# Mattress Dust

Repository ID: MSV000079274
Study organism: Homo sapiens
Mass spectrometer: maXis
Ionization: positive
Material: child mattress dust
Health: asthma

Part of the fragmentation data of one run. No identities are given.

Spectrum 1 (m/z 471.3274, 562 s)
471.330=100% 363.177=6%

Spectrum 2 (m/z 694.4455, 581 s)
694.444=100% 691.493=39% 692.496=32% 166.088=8% 133.087=6%

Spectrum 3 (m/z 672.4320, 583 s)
672.434=100% 144.074=9% 166.090=7% 133.086=6% 177.113=5% 377.216=4%

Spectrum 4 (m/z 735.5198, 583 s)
735.521=100%

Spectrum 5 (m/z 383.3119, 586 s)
383.311=100% 368.384=12% 338.371=5% 350.382=4%

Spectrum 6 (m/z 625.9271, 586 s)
144.079=100% 133.086=41% 177.113=31%

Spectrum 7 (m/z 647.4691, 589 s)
647.470=100%

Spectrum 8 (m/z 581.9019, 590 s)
283.263=100% 177.111=60% 144.075=44% 255.229=43% 133.084=36% 377.215=30% 221.136=27% 284.263=22% 166.086=22%

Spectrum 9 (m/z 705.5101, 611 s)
705.510=100%

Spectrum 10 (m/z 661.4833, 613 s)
661.484=100% 641.739=1%

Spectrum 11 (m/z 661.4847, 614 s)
661.485=100%

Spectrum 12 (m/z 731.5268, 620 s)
731.524=100%

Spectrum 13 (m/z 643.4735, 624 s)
643.474=100% 641.422=1%

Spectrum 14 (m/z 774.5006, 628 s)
774.503=100% 188.101=10% 144.078=8%

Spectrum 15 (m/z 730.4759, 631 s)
730.474=100% 144.076=8% 188.100=5% 166.090=5% 336.750=5% 210.116=5%

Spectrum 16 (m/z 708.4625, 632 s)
708.461=100% 177.111=6% 333.191=6% 144.076=6% 166.090=5% 133.085=4% 377.219=4% 188.102=3% 221.137=2% 421.241=2% 457.315=2% 199.092=2%

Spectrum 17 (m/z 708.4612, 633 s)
708.460=100% 377.208=8% 144.075=7% 177.109=6% 133.083=4% 399.262=3%

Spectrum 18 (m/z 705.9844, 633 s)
144.076=100% 133.085=84% 177.108=71% 117.090=65% 166.090=49% 421.238=49% 210.112=42% 254.137=40% 457.306=32%

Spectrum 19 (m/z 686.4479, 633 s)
686.451=100% 166.089=7% 144.077=6% 133.085=4% 188.103=3% 421.239=2% 210.121=2% 613.327=2% 221.142=2%

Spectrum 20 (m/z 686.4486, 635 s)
686.449=100% 133.086=4% 377.214=3% 144.077=3% 166.087=3% 177.113=3% 117.090=2% 421.245=2% 333.194=1% 221.135=1%

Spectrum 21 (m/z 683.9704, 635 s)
144.078=100% 133.087=73% 177.114=71% 377.212=64% 166.086=37% 210.111=36% 375.197=34% 529.359=33% 188.101=28% 485.344=28% 333.189=25% 421.237=23%

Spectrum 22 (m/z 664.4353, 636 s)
664.436=100% 144.077=5% 133.085=3% 177.111=3% 377.217=3% 166.090=3% 333.188=2% 210.114=2% 421.232=2% 657.366=2% 188.104=2% 221.137=1%

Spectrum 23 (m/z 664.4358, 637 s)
664.435=100% 177.111=6% 133.086=6% 166.090=5% 221.139=4% 657.351=3%

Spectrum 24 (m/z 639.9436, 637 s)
133.086=100% 177.109=87% 166.089=78% 377.211=62% 144.076=45% 210.112=43% 333.188=42% 221.140=37% 265.161=33% 289.164=31% 378.204=29% 513.372=28% 613.330=26%

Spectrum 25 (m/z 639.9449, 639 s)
177.110=100% 133.086=100% 144.076=52% 188.104=46% 377.215=45% 333.184=39% 421.235=38% 419.233=34% 613.329=32% 221.135=25% 166.087=25% 463.244=22% 232.127=21%

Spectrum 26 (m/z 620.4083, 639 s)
620.410=100% 133.086=4% 144.076=3% 116.014=3% 188.100=3% 177.109=3% 543.267=2% 377.213=2% 333.190=2% 166.086=2% 618.486=2% 221.139=2% 445.194=2%

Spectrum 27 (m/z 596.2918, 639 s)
596.290=100% 498.281=6%

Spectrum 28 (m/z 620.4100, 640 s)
620.409=100% 133.086=7% 144.076=6% 221.138=3% 166.089=2% 543.270=2% 377.214=2% 116.018=2% 210.114=2% 177.113=2% 333.184=2% 421.245=2% 188.100=2%

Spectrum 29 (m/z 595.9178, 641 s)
133.085=100% 166.089=90% 144.078=66% 333.184=58% 177.111=56% 188.104=51% 421.244=33% 377.213=30% 569.312=29% 221.136=25% 341.343=21% 217.105=18%

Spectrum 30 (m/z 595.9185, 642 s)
133.086=100% 166.088=93% 144.076=73% 177.111=62% 377.208=48% 188.097=44% 333.187=36% 421.243=33% 419.229=31% 221.139=29% 569.311=26% 155.098=25% 102.066=24% 378.208=23% 289.162=21% 334.186=20%

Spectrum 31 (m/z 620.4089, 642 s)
620.407=100% 188.099=7% 618.449=6% 617.434=6% 421.243=5%

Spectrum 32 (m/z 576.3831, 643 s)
576.383=100% 144.075=7% 133.085=5% 421.241=5% 177.111=4% 569.316=3% 574.416=3% 166.086=3% 377.210=3% 221.138=3% 525.282=2% 333.187=2%

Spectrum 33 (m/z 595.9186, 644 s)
166.088=100% 177.109=53% 333.189=38% 144.080=34% 421.240=31% 221.139=31% 133.087=27%

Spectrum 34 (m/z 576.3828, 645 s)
576.382=100% 377.203=7% 133.086=7% 333.186=7% 166.091=5% 177.110=5% 144.076=5% 525.290=3% 188.098=3%

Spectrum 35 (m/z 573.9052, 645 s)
177.112=100% 133.085=79% 144.076=61% 166.088=53% 571.400=51% 377.217=36% 421.238=33% 479.247=24%

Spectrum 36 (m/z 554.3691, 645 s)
554.370=100% 144.076=6% 177.113=5% 133.085=5% 421.241=5% 333.193=3% 427.314=3%

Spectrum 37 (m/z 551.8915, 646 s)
421.239=100% 177.111=83% 133.086=79% 525.286=71% 144.076=70% 221.135=65% 377.218=65% 527.394=45% 124.077=42% 188.101=41% 166.089=36%

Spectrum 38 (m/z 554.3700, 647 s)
554.368=100% 177.112=5% 377.213=5% 133.088=5% 188.101=3% 144.075=3% 289.164=3% 221.135=3%

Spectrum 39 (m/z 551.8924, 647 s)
133.085=100% 166.087=82% 177.111=82% 144.077=79% 421.247=60% 221.137=54% 465.265=44% 155.095=38% 188.099=37% 525.284=35%

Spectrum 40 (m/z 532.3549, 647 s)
532.356=100% 133.085=8% 166.087=5% 144.077=5% 455.332=3% 188.097=3% 177.111=3% 525.278=3%

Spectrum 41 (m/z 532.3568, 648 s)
532.355=100% 144.075=10% 177.110=5% 525.289=5% 377.215=4% 133.086=4% 333.184=4% 166.090=3% 481.250=3% 188.102=3% 529.386=3% 134.086=2% 419.220=2% 422.250=2%

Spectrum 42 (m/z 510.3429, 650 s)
510.342=100% 144.076=5% 133.085=5% 377.212=5% 166.089=4%

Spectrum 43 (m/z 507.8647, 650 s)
177.110=100% 144.074=100% 133.086=89% 481.260=67% 437.228=65% 377.213=48% 455.351=46%

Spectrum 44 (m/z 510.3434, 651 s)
510.343=100% 133.086=9% 166.087=8% 377.207=5% 481.255=5% 177.112=4%

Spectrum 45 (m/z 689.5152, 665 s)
689.518=100%

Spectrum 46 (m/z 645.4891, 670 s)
645.491=100% 643.475=6%

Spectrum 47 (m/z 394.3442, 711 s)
394.345=100% 134.097=11%
